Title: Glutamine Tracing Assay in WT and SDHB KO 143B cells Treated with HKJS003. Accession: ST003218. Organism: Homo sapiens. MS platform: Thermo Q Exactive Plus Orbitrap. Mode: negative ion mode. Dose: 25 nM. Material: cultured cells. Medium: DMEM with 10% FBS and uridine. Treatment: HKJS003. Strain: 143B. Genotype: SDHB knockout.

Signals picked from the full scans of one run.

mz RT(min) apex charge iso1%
213.012 5.64 1.0e5 - -
119.034 5.64 6.5e4 - -
206.083 5.64 5.5e4 - -
152.071 5.64 4.8e4 - -
96.044 5.64 4.5e4 - -
285.074 5.64 1.1e5 - -
308.015 5.66 2.5e5 - -
176.056 5.66 1.9e5 - -
132.041 5.66 1.6e5 - -
291.088 5.66 1.6e5 - -
287.126 5.66 9.3e4 - -
190.009 5.66 4.8e4 - -
247.094 5.66 4.7e4 - -
130.091 5.69 1.4e5 - -
196.023 5.69 1.2e5 - -
267.074 5.69 1.1e5 1 6
126.904 5.69 1.1e5 - -
132.048 5.69 6.0e4 - -
130.081 5.71 1.5e5 - -
150.016 5.71 1.3e5 - -
117.019 5.71 8.4e4 - -
130.134 5.71 6.7e4 - -
188.093 5.71 4.7e4 - -
301.121 5.71 6.6e4 - -
130.091 5.73 1.8e5 - -
135.055 5.73 1.2e5 - -
299.069 5.73 7.7e4 - -
130.093 5.73 6.5e4 - -
182.047 5.73 6.0e4 - -
96.984 5.73 5.0e4 - -
155.045 5.73 4.9e4 - -
305.083 5.76 1.6e5 - -
193.073 5.76 6.0e4 - -
172.070 5.76 5.7e4 - -
149.054 5.76 5.7e4 - -
174.040 5.78 1.0e5 - -
130.094 5.78 7.0e4 - -
130.076 5.78 4.9e4 - -
130.050 5.80 1.7e5 - -
153.091 5.80 4.6e4 - -
173.118 5.80 4.6e4 - -
319.077 5.83 3.1e5 - -
233.021 5.83 2.2e5 - -
188.036 5.83 1.6e5 - -
360.121 5.83 6.4e4 - -
414.171 5.83 6.1e4 - -
283.068 5.83 5.3e4 - -
272.019 5.83 4.9e4 - -
100.039 5.85 2.3e5 - -
187.072 5.85 1.7e5 - -
149.040 5.85 1.4e5 - -
374.116 5.85 1.3e5 - -
226.068 5.85 6.3e4 - -
196.089 5.85 5.9e4 - -
200.173 5.85 5.3e4 - -
178.072 5.85 4.9e4 - -
116.049 5.88 1.1e5 - -
128.071 5.88 8.0e4 - -
193.079 5.88 6.4e4 - -
97.003 5.88 5.4e4 - -
169.086 5.88 5.3e4 - -
149.035 5.88 5.2e4 - -
95.060 5.88 5.2e4 - -
89.020 5.88 5.0e4 - -
294.001 5.88 4.8e4 - -
396.098 5.88 4.8e4 - -
377.048 5.88 5.8e4 - -
192.033 5.90 2.0e5 - -
429.155 5.90 1.2e5 1 25
288.060 5.90 6.6e4 - -
241.038 5.90 6.0e4 - -
144.029 5.90 4.9e4 - -
168.049 5.90 4.8e4 - -
79.029 5.90 4.7e4 - -
160.070 5.90 4.6e4 - -
159.102 5.90 4.6e4 - -
187.081 5.90 4.5e4 - -
150.043 5.92 1.5e5 - -
265.057 5.92 1.3e5 - -
117.020 5.92 1.3e5 - -
251.105 5.92 1.1e5 1 21
126.019 5.92 1.0e5 - -
173.056 5.92 8.5e4 - -
177.041 5.92 7.2e4 - -
87.039 5.92 6.4e4 - -
137.046 5.92 5.9e4 - -
133.065 5.92 5.7e4 - -
206.083 5.92 5.7e4 - -
197.082 5.92 5.4e4 - -
147.055 5.92 5.4e4 - -
83.013 5.92 5.3e4 - -
176.002 5.95 1.6e5 - -
331.029 5.95 5.8e4 - -
320.011 5.97 8.3e4 - -
317.079 5.97 7.8e4 - -
104.034 6.00 1.2e5 - -
84.044 6.00 9.7e4 - -
172.991 6.00 6.7e4 - -
231.023 6.02 2.9e5 - -
147.042 6.02 2.5e5 - -
